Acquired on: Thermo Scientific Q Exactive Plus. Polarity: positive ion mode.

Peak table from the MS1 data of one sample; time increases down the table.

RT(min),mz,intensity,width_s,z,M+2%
6.88,548.2904,6.7e5,13,1,5
6.88,182.0810,5.8e5,7,1,-
6.90,562.3427,1.2e6,4,1,-
6.92,281.1957,4.6e5,10,1,-
6.94,360.2124,1.0e6,3,1,-
6.94,312.1650,6.8e5,5,1,-
6.95,624.3793,5.2e5,9,1,-
6.95,87.0804,4.3e5,9,-,-
6.96,386.2380,7.0e5,4,1,-
6.99,227.0913,8.5e5,4,1,-
6.99,356.2274,4.3e5,5,1,-
7.01,592.3893,3.2e6,4,1,7
7.01,569.3135,9.9e5,3,1,-
7.01,111.0803,9.3e5,7,1,-
7.01,274.1696,5.7e5,4,2,-
7.03,490.3213,1.3e6,5,1,5
7.03,606.3686,5.6e5,11,-,-
7.08,118.0861,2.1e6,129,-,-
7.09,88.0757,2.6e6,3,-,-
7.12,446.2956,4.5e5,4,1,-
7.13,561.3111,8.5e5,3,1,6
7.15,235.1076,2.2e6,4,1,-
7.15,428.1924,6.6e5,4,1,-
7.15,592.3169,6.0e5,13,1,7
7.15,280.1655,5.2e5,5,1,-
7.17,416.2849,6.0e5,8,1,-
7.19,217.1220,2.5e6,3,2,-
7.19,312.2165,1.4e6,3,1,-
7.19,443.2481,1.2e6,4,1,-
7.19,433.2361,9.3e5,3,1,-
7.19,488.3057,6.8e5,4,1,-
7.20,474.2538,8.2e5,12,1,-
7.20,193.0493,7.4e5,4,1,-
7.20,255.0861,5.1e5,4,1,-
7.23,591.3578,4.2e6,3,1,6
7.23,313.2091,2.9e6,4,2,-
7.23,636.4155,2.0e6,3,1,6
7.23,613.3397,5.0e5,2,1,-
7.23,195.0650,4.4e5,4,-,-
7.25,470.2603,7.1e5,3,1,-
7.28,534.3475,7.9e5,5,1,-
7.28,430.2643,5.0e5,4,1,-
7.31,307.1650,4.9e5,4,1,-
7.32,320.1989,7.3e5,5,2,-
7.32,311.6856,5.3e5,5,2,-
7.32,303.1719,4.5e5,7,2,-
7.33,356.2275,5.9e5,10,-,-
7.34,365.2329,7.1e5,9,2,-
7.36,605.3372,7.0e5,9,1,-
7.37,636.3433,6.5e5,11,1,7
7.40,528.2980,2.0e6,3,1,-
7.40,510.2874,4.5e5,3,1,-
7.41,356.1912,9.6e5,4,1,-
7.42,130.0650,6.7e5,5,-,-
7.42,188.0704,6.5e5,4,-,-
7.42,160.0756,5.3e5,5,-,-
7.45,635.3841,2.3e6,4,1,7
7.45,680.4417,1.6e6,4,1,7
7.45,460.3110,5.8e5,7,1,-
7.46,666.3897,3.8e6,11,1,8
7.46,316.1803,7.1e5,4,2,-
7.46,532.3318,4.5e5,4,1,-
7.47,487.2741,1.1e6,4,1,-
7.47,131.0854,5.5e5,4,1,-
7.50,247.1076,4.8e5,4,1,-
7.51,578.3739,6.7e5,5,1,-
7.52,251.1851,2.4e6,9,1,-
7.52,296.2430,5.8e5,6,1,-
7.54,387.2458,9.1e5,9,2,-
7.54,307.1651,5.2e5,4,1,-
7.57,342.2120,3.6e6,5,2,-
7.57,333.6987,2.0e6,6,2,-
7.57,325.1855,1.1e6,7,2,-
7.57,518.2799,7.1e5,10,1,5
7.58,474.2902,5.3e5,5,1,-
7.59,680.3691,5.3e5,11,1,9
7.60,88.0757,2.7e6,15,-,-
7.63,386.2743,4.5e5,8,1,-
7.64,371.2509,2.0e6,4,2,-
7.64,528.2980,1.6e6,3,1,-
7.64,679.4102,1.5e6,4,1,9
7.64,724.4680,8.3e5,4,1,-
7.64,362.7375,4.3e5,3,2,-
7.64,359.7130,4.3e5,4,2,-
7.65,338.1933,1.0e6,5,2,-
7.65,534.3475,4.3e5,3,1,-
7.67,710.4159,2.3e6,10,1,-
7.67,299.1123,2.3e6,4,1,-
7.67,237.0756,1.0e6,4,1,-
7.67,321.0942,8.0e5,4,1,-
7.67,659.3551,8.0e5,4,2,-
7.67,346.7066,6.6e5,4,2,-
7.67,316.1389,6.1e5,5,-,-
7.67,193.0494,6.0e5,4,-,-
7.67,344.1702,5.5e5,4,1,-
7.68,383.2423,6.6e5,4,1,-
7.71,622.4001,4.7e5,5,1,-
7.72,531.3003,9.6e5,3,1,-
7.73,409.2589,7.6e5,9,2,-
7.73,337.1754,4.8e5,5,-,-
7.76,355.7118,3.1e6,8,2,-
7.76,347.1986,1.7e6,6,2,-
7.76,378.2404,6.1e5,5,2,-
7.79,400.2174,9.3e5,4,1,-
7.79,371.2152,4.4e5,12,2,-
7.82,393.2638,2.7e6,3,2,-
7.82,424.1895,2.1e6,3,1,-
7.82,303.1701,1.1e6,4,1,-
7.82,723.4362,7.9e5,3,1,-
7.82,768.4941,7.2e5,3,1,-
7.82,381.7261,4.9e5,3,2,-
7.82,384.7507,4.5e5,3,2,-
7.83,562.3062,6.7e5,11,1,-
7.84,360.2062,1.2e6,3,2,-
7.84,368.7195,7.8e5,4,2,-
7.86,528.2978,1.4e6,3,1,-
7.90,754.4419,1.4e6,9,1,9
7.90,431.2718,8.2e5,10,2,-
7.91,146.0599,4.2e6,5,1,-
7.91,430.3004,4.8e5,8,1,-
7.91,118.0649,4.5e5,6,-,-
7.91,342.2301,4.4e5,4,2,-
7.92,207.1014,8.9e5,3,1,-
7.92,161.0960,5.1e5,4,-,-
7.92,225.1120,4.5e5,4,-,-
7.94,377.7247,3.4e6,8,2,-
7.94,369.2115,1.8e6,6,2,-
7.94,424.1893,1.7e6,3,1,-
7.94,400.2534,8.8e5,9,2,-
7.95,88.0756,2.7e6,33,-,-
7.95,575.3263,1.0e6,4,1,-
7.98,415.2766,3.0e6,4,2,-
7.98,393.2286,8.8e5,11,2,-
7.98,163.1327,8.4e5,60,1,-
7.98,812.5194,6.9e5,4,1,-
7.98,403.7389,5.5e5,4,2,-
8.02,382.2192,1.1e6,4,2,-
8.02,798.4678,7.9e5,10,1,11
8.02,390.7325,6.0e5,4,2,-
8.03,453.2847,7.2e5,10,2,-
8.06,360.1648,3.9e6,4,1,3
8.06,343.1384,2.5e6,4,1,3
8.06,388.1961,2.4e6,5,1,3
8.06,365.1203,1.6e6,4,1,-
8.06,237.0755,1.4e6,4,1,-
8.07,391.2244,1.7e6,6,2,-
8.07,606.3320,6.2e5,10,1,-
8.09,364.2429,5.0e5,4,2,-
8.10,399.7377,3.3e6,9,2,-
8.10,271.0597,4.9e5,4,1,-
8.11,422.2663,7.4e5,10,2,-
8.12,444.2432,8.1e5,4,1,-
8.14,828.5146,3.8e6,3,1,12
8.14,437.2899,2.9e6,3,2,-
8.14,425.7518,5.6e5,3,2,-
8.14,856.5461,5.0e5,3,-,-
8.15,415.2412,1.1e6,11,2,-
8.16,404.2322,1.1e6,4,2,-
8.16,619.3525,8.8e5,3,1,-
8.18,412.7454,5.1e5,4,-,-
8.19,475.2978,6.7e5,10,2,-
8.23,842.4940,6.0e5,9,1,12
8.24,430.2082,1.1e6,4,-,-
8.24,445.2335,8.6e5,4,1,-
8.25,421.7507,3.4e6,9,2,-
8.25,413.2374,1.8e6,6,2,-
8.25,337.1753,8.4e5,4,1,-
8.25,444.2797,7.8e5,9,2,-
8.25,386.2560,7.0e5,4,2,-
8.28,650.3583,5.9e5,9,1,9
8.29,872.5410,2.5e6,4,1,12
8.29,459.3030,2.4e6,4,2,-
8.29,447.7652,5.3e5,4,2,-
8.31,437.2539,1.2e6,11,2,-
8.32,426.2454,9.9e5,4,2,-
8.32,497.3108,6.9e5,9,2,-
8.32,434.7587,4.5e5,5,-,-
8.36,349.2197,2.0e6,3,2,-
8.36,528.2978,1.9e6,6,1,5
8.36,340.7065,1.3e6,4,2,-
8.36,318.1958,8.1e5,4,2,-
8.36,295.1439,4.9e5,3,1,-
8.36,663.3787,4.5e5,4,1,-
8.37,432.2223,2.9e6,5,1,5
8.37,387.1643,2.2e6,5,1,3
8.37,409.1463,1.2e6,5,1,-
8.37,237.0753,5.5e5,4,-,-
8.37,886.5202,4.7e5,8,1,12
8.40,443.7638,3.5e6,8,2,-
8.40,435.2504,1.6e6,6,2,-
8.40,488.2692,8.5e5,5,1,-
8.40,466.2926,7.0e5,7,2,-
8.41,176.0704,3.7e6,4,1,-
8.41,130.0649,1.2e6,5,-,-
8.41,408.2689,7.0e5,4,2,-
8.41,227.1275,4.7e5,7,1,-
8.43,481.3159,1.7e6,4,2,-
8.43,916.5666,1.4e6,5,1,14
8.43,252.1426,1.1e6,3,2,-
8.43,469.7776,4.4e5,4,2,-
8.44,519.3236,5.4e5,10,2,-
8.45,459.2669,1.2e6,10,2,-
8.45,400.2899,4.6e5,7,1,-
8.47,448.2584,8.6e5,4,2,-
8.48,694.3842,5.1e5,10,-,-
8.51,218.2113,2.7e6,4,1,-
8.52,488.3059,5.8e5,9,2,-
8.52,930.5462,4.4e5,7,1,14
8.53,724.4312,3.0e6,4,1,8
8.53,362.7194,2.4e6,4,2,-
8.53,340.2088,1.2e6,4,2,-
8.53,174.1850,5.3e5,4,-,-
8.53,354.2062,4.4e5,4,2,-
8.55,465.7768,3.3e6,7,2,-
8.55,457.2634,1.7e6,6,2,-
8.56,503.3292,1.7e6,4,2,-
8.56,430.2822,6.0e5,4,2,-
8.56,491.7909,4.5e5,4,2,-
8.57,127.0152,2.9e6,5,-,-
8.57,98.5119,2.0e6,276,-,-
8.57,228.1358,1.7e6,5,1,-
8.57,960.5935,1.4e6,4,1,15
8.57,205.0598,6.4e5,5,-,-
8.59,541.3366,5.8e5,10,2,-
8.59,468.2485,4.8e5,4,1,-
8.60,481.2800,1.5e6,10,2,-
8.60,470.2714,7.6e5,4,2,-
8.60,478.7844,4.5e5,3,-,-
8.64,476.2482,1.6e6,5,1,-
8.64,431.1904,1.5e6,5,1,-
8.64,528.2977,5.4e5,4,1,-
8.64,453.1723,4.6e5,6,1,-
8.65,532.2954,7.4e5,5,1,-
8.65,251.1639,6.3e5,4,1,-
8.65,378.2221,5.6e5,9,2,-
8.67,487.7897,3.0e6,7,2,-
8.67,479.2764,1.6e6,6,2,-
8.68,525.3422,1.3e6,4,2,-
8.68,1004.6192,1.0e6,4,1,16
8.68,510.3189,4.9e5,8,-,-
8.70,452.2950,5.9e5,4,2,-
8.71,384.7323,3.2e6,4,2,-
8.71,768.4571,1.9e6,4,1,10
8.71,362.2215,1.4e6,4,2,-
8.71,376.2191,6.5e5,4,2,-
8.71,563.3499,5.0e5,11,2,-
8.72,492.2841,7.1e5,4,2,-
8.72,468.2487,5.5e5,4,1,-
8.74,319.1648,4.1e6,4,1,-
8.74,503.2930,1.2e6,10,2,-
8.79,532.3323,4.5e5,8,2,-
8.80,509.8028,2.8e6,7,2,-
8.80,501.2894,1.5e6,5,2,-
8.80,547.3555,1.3e6,3,2,-
8.80,1048.6454,1.2e6,3,1,20
8.82,585.3630,4.9e5,10,2,-
8.83,309.2267,2.9e6,11,1,2
8.83,516.2979,1.2e6,3,1,-
8.83,400.2353,9.1e5,9,2,-
8.83,326.2532,8.6e5,11,1,-
8.83,474.3081,6.4e5,4,2,-
8.83,335.1596,4.8e5,4,1,-
8.83,462.1962,4.3e5,13,1,-
8.84,525.3060,1.1e6,10,2,-
8.84,514.2975,6.4e5,4,2,-
8.86,406.7454,3.4e6,4,2,-
8.86,812.4834,1.1e6,4,1,12
8.86,384.2346,1.0e6,4,-,-
8.86,398.2323,9.4e5,4,2,-
8.87,475.2165,1.1e6,6,1,-
8.87,520.2741,8.6e5,5,1,-
8.88,576.3217,6.1e5,5,1,-
8.90,281.1016,4.3e5,4,-,-
8.91,531.8159,2.7e6,7,2,-
8.92,303.1700,2.4e6,6,1,-
8.92,523.3025,1.7e6,5,2,-
8.92,569.3697,9.5e5,4,2,-
8.92,1092.6721,6.1e5,4,1,20
8.94,267.1224,2.8e6,4,1,-
8.94,249.1119,6.3e5,6,1,-
8.94,285.1330,6.0e5,7,1,-
8.95,496.3211,5.3e5,4,2,-
8.96,547.3190,1.1e6,9,2,-
8.96,418.2119,6.3e5,3,1,-
8.96,536.3104,5.7e5,4,2,-
8.96,324.2377,5.7e5,9,1,-
8.99,422.2484,1.1e6,9,2,-
9.00,428.7587,4.0e6,3,2,-
9.00,420.2455,1.3e6,4,2,-
9.00,406.2478,8.5e5,3,-,-
9.00,856.5100,8.1e5,3,1,-
9.02,319.1649,4.0e6,4,1,-
9.02,553.8293,2.4e6,6,2,-
9.02,545.3156,1.4e6,5,2,-
9.03,379.5710,8.9e5,4,3,-
9.03,591.3832,7.3e5,3,2,-
9.03,373.8955,6.9e5,4,3,-
9.03,390.9220,5.6e5,5,3,-
9.03,506.2223,5.6e5,11,-,-
9.03,1136.6986,4.5e5,4,1,20
9.06,376.1420,6.7e5,4,-,-
9.07,519.2427,1.0e6,5,1,-
9.07,558.3238,5.2e5,3,2,-
9.07,518.3343,4.8e5,4,2,-
9.07,564.3007,4.7e5,5,1,-
9.09,620.3476,5.3e5,4,1,-
9.10,569.3322,1.0e6,8,2,-
9.10,528.2978,9.2e5,5,1,-
9.11,88.0756,2.4e6,17,-,-
9.13,405.5970,4.0e6,3,3,-
9.13,394.2462,2.3e6,4,3,-
9.13,399.9216,1.9e6,4,3,-
9.13,388.5707,1.6e6,4,3,-
9.13,444.2614,1.3e6,8,2,-
9.13,613.3959,6.0e5,3,2,-
9.13,435.7481,4.8e5,6,2,-
9.14,582.3521,4.3e6,4,2,-
9.14,450.7715,3.7e6,4,2,-
9.14,575.8421,2.2e6,6,2,-
9.14,442.2583,1.4e6,3,2,-
9.14,567.3287,1.3e6,5,2,-
9.14,428.2610,6.0e5,4,-,-
9.14,277.0467,5.1e5,4,-,-
9.14,900.5352,4.5e5,5,1,-
9.15,100.0755,1.4e6,137,-,-
9.15,373.2732,1.3e6,4,1,-
9.15,418.2119,6.9e5,3,1,-
9.15,355.2626,5.2e5,4,1,-
9.18,540.3470,4.4e5,4,2,-
9.19,591.3450,8.2e5,9,1,-
9.22,253.1506,1.6e6,3,2,-
9.22,410.2572,6.3e5,6,3,-
9.23,606.3684,4.4e6,7,2,-
9.23,408.9217,3.6e6,4,3,-
9.23,414.5971,3.5e6,4,3,-
9.23,604.3653,3.0e6,4,2,-
9.23,403.2462,2.4e6,4,3,-
9.23,597.8553,1.7e6,6,2,-
9.23,589.3420,9.3e5,5,2,-
9.23,550.2482,5.9e5,11,1,-
9.23,591.8467,5.4e5,9,-,-
9.25,184.1150,1.2e6,6,1,-
9.25,267.1376,9.2e5,4,1,-
9.25,563.2689,8.6e5,5,1,-
9.25,285.1482,4.7e5,4,1,-
9.26,466.2745,1.1e6,8,2,-
9.26,457.7612,4.9e5,5,2,-
9.27,472.7846,3.1e6,4,2,-
9.27,464.2715,1.2e6,4,2,-
9.27,664.3736,4.7e5,4,1,-
9.29,613.8597,5.2e5,7,1,-
9.31,253.1795,4.6e5,5,1,-
9.33,628.3813,3.8e6,7,2,-
9.33,634.8915,3.7e6,4,2,-
9.33,417.9215,3.2e6,4,3,-
9.33,626.3783,2.1e6,4,2,-
9.33,424.9323,1.8e6,6,3,-
9.33,619.8681,1.5e6,6,2,-
9.33,613.3579,8.2e5,8,1,-
9.33,611.3548,7.0e5,5,2,-
9.33,413.5813,6.4e5,5,3,-
9.33,419.2569,5.9e5,5,3,-
9.33,407.9057,4.4e5,5,3,-
9.40,494.7976,3.1e6,4,2,-
9.40,488.2873,1.2e6,8,2,-
9.40,486.2843,1.2e6,4,2,-
9.40,635.3709,7.7e5,9,2,-
9.40,279.1799,7.4e5,10,1,-
9.40,589.3009,6.8e5,4,1,-
9.40,594.2745,5.7e5,11,1,-
9.40,479.7743,4.7e5,6,2,-
9.40,296.2064,4.5e5,10,-,-
9.41,432.5970,4.2e6,3,3,-
9.41,656.9046,2.9e6,4,2,-
9.41,648.3914,1.8e6,4,2,-
9.41,607.2948,7.4e5,5,1,-
9.41,458.9682,6.1e5,3,3,-
9.42,650.3944,2.9e6,7,2,-
9.42,439.6078,2.9e6,7,3,-
9.42,433.9324,1.1e6,5,3,-
9.42,641.8812,1.1e6,6,2,-
9.42,428.2569,1.0e6,5,3,-
9.42,633.3680,6.8e5,5,2,-
9.42,422.5811,5.8e5,5,3,-
9.44,285.0754,2.1e6,4,1,-
9.45,708.3997,4.6e5,4,1,-
9.46,436.9287,5.8e5,4,-,-
9.46,638.3005,5.5e5,11,-,-
9.48,657.3836,8.0e5,6,2,-
9.48,613.2985,7.6e5,6,1,-
9.48,296.1620,5.8e5,4,2,-
9.48,343.1652,5.5e5,4,1,-
9.50,516.8103,3.7e6,3,2,-
9.50,678.9171,2.8e6,4,2,-
9.50,672.4072,2.4e6,6,2,-
9.50,448.6075,1.5e6,6,3,-
9.50,508.2972,1.5e6,4,2,-
9.50,670.4037,1.5e6,4,2,-
9.50,510.3002,1.4e6,7,2,-
9.50,442.9318,1.4e6,5,3,-
